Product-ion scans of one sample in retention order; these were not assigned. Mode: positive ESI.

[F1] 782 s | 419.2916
mz_values = [107.0863, 111.1152, 115.0711, 116.0489, 121.0635, 165.0856, 185.1152, 209.0707, 209.1829, 235.1305, 305.1287, 359.1815, 363.1799, 374.3083, 377.2484, 401.3084, 417.2418, 417.3551];
intensity_values = [47, 55, 62, 51, 62, 52, 55, 47, 51, 62, 57, 90, 55, 52, 51, 48, 100, 77];

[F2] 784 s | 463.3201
mz_values = [136.0669, 155.0663, 159.9723, 179.0717, 193.0768, 226.9454, 237.1449, 242.2462, 251.1289, 277.1450, 373.2529, 378.1951, 393.2066, 403.2975, 430.3246, 443.3474, 461.2813, 461.3543];
intensity_values = [49, 48, 46, 52, 68, 72, 76, 57, 49, 45, 45, 58, 88, 45, 50, 65, 100, 67];

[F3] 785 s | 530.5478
mz_values = [120.9887, 158.9634, 179.0975, 226.9507, 299.7785, 330.1262, 353.1940, 374.2594, 421.8469, 479.2887, 487.8410, 488.4940, 527.4078, 528.3530, 528.4206, 528.5079, 528.5532, 528.8126];
intensity_values = [56, 100, 51, 93, 51, 51, 55, 53, 53, 55, 52, 66, 75, 62, 66, 53, 71, 55];

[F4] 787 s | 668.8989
mz_values = [131.0128, 144.0764, 216.9168, 218.9207, 226.9485, 265.1481, 362.9274, 385.2695, 394.8904, 422.7453, 430.9101, 466.2394, 498.8981, 499.8878, 531.2807, 535.1414, 543.4241, 597.5227];
intensity_values = [30, 24, 26, 26, 100, 23, 37, 24, 27, 35, 56, 23, 25, 24, 23, 24, 28, 24];

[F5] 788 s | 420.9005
mz_values = [158.9579, 163.1105, 163.1512, 171.0078, 216.9214, 226.9463, 249.1807, 265.1355, 307.2169, 322.1816, 356.1807, 359.2789, 361.2018, 418.3582, 418.7570, 419.1801, 419.2702, 419.3526];
intensity_values = [33, 16, 15, 17, 22, 19, 22, 24, 17, 15, 16, 22, 29, 22, 19, 20, 100, 26];

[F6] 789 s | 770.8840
mz_values = [128.9640, 158.9630, 226.9504, 261.1131, 263.1240, 263.1552, 265.1068, 294.9393, 352.9021, 362.9239, 363.9301, 364.9257, 430.9109, 430.9709, 431.9165, 432.9097, 498.8956, 566.8784];
intensity_values = [4, 19, 100, 6, 8, 4, 4, 23, 6, 62, 10, 5, 43, 4, 8, 4, 6, 14];

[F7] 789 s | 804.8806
mz_values = [58.0069, 158.9611, 226.9494, 242.9238, 259.0877, 297.1320, 300.2162, 362.9243, 363.9350, 380.9153, 409.2610, 430.9086, 498.9081, 522.5912, 566.8898, 634.8666, 709.1168, 774.4943];
intensity_values = [17, 34, 100, 23, 13, 14, 16, 74, 21, 14, 13, 32, 20, 16, 35, 18, 13, 14];

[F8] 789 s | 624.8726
mz_values = [158.9134, 158.9623, 200.9603, 204.0602, 209.9420, 216.9214, 226.9508, 242.9289, 377.2609, 393.2225, 416.9554, 420.8744, 430.9189, 431.3305, 435.1668, 485.0927, 520.5797, 622.4236];
intensity_values = [15, 23, 17, 13, 13, 41, 100, 13, 14, 12, 12, 12, 18, 12, 14, 15, 12, 15];

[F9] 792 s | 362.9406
mz_values = [90.9762, 94.8728, 136.9177, 158.9617, 163.1216, 203.0471, 208.0149, 242.2878, 251.1254, 264.2173, 265.1045, 271.1436, 274.2496, 279.1264, 293.1721, 299.1973, 305.1599, 348.1819];
intensity_values = [72, 36, 37, 100, 23, 39, 37, 23, 49, 21, 20, 23, 21, 20, 22, 23, 41, 25];

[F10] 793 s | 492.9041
mz_values = [117.0882, 140.1385, 205.9556, 220.9337, 226.9632, 266.8568, 288.9208, 304.9077, 319.2104, 352.0955, 365.9355, 402.2175, 408.8027, 445.2566, 463.2465, 468.2852, 490.3681, 491.3148];
intensity_values = [15, 16, 15, 100, 17, 15, 38, 16, 15, 14, 16, 15, 19, 14, 14, 15, 15, 20];

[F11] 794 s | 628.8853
mz_values = [115.0426, 135.0537, 158.9653, 172.1059, 226.9475, 242.9228, 274.1337, 288.9237, 326.1749, 354.8946, 356.9053, 393.3336, 409.2053, 424.9010, 425.8969, 462.8353, 585.5636, 626.9095];
intensity_values = [20, 23, 23, 22, 22, 20, 18, 100, 20, 24, 75, 23, 19, 53, 20, 19, 23, 21];

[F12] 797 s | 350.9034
mz_values = [83.0232, 116.0012, 176.0690, 211.1036, 214.9133, 216.9505, 241.8913, 250.9392, 275.1634, 279.1529, 282.9108, 304.1546, 305.1273, 333.1901, 347.3466, 348.2152, 349.1855, 349.2082];
intensity_values = [39, 39, 38, 39, 70, 42, 39, 47, 38, 41, 71, 39, 39, 45, 43, 39, 100, 61];

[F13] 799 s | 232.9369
mz_values = [116.8920, 121.0296, 123.0326, 132.9589, 136.9939, 140.9120, 141.0231, 155.0356, 158.9240, 160.8763, 160.9117, 178.9268, 191.0393, 193.0473, 194.9498, 195.9118, 208.8616, 220.8691];
intensity_values = [44, 34, 38, 38, 32, 37, 32, 36, 100, 34, 45, 38, 44, 34, 38, 37, 32, 37];

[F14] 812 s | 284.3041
mz_values = [117.9297, 119.9571, 120.0879, 146.9148, 154.0585, 168.9324, 182.9377, 186.1281, 198.9297, 210.1263, 214.8677, 216.9492, 234.9423, 239.0266, 242.9444, 248.9186, 250.8756, 268.9189];
intensity_values = [39, 31, 41, 43, 33, 54, 38, 46, 68, 41, 42, 100, 44, 31, 46, 36, 32, 32];

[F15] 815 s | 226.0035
mz_values = [59.9375, 97.9665, 98.9382, 104.9626, 105.9334, 117.9601, 120.9491, 121.9515, 122.9514, 125.0080, 138.9655, 140.9575, 148.9584, 157.9743, 171.9026, 174.9852, 184.9690, 211.9807];
intensity_values = [29, 22, 21, 27, 24, 23, 26, 27, 44, 26, 44, 25, 25, 22, 27, 100, 41, 22];

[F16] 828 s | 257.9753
mz_values = [134.9382, 134.9590, 136.9210, 154.9267, 170.9592, 171.0997, 172.9428, 174.9931, 190.9521, 194.9249, 212.9991, 216.9357, 218.9338, 231.9533, 234.9502, 236.9421, 245.1245, 252.9544];
intensity_values = [29, 29, 40, 28, 40, 23, 26, 39, 34, 31, 23, 24, 100, 35, 27, 25, 25, 33];

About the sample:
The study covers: Acropora, Porites
Instrument: maXis
Preparation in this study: Tissue discs extracted in 70% methanol/30% water; Bruker maXis qTOF, water-acetonitrile gradient with 0.1% formic acid, 0.5 ml/min, positive mode data-dependent MS/MS.
Method: maXis qTOF positive mode
Transect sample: C
Material: coral or algae tissue disc
Setting: Vostok island
Extract: 70% methanol
Project: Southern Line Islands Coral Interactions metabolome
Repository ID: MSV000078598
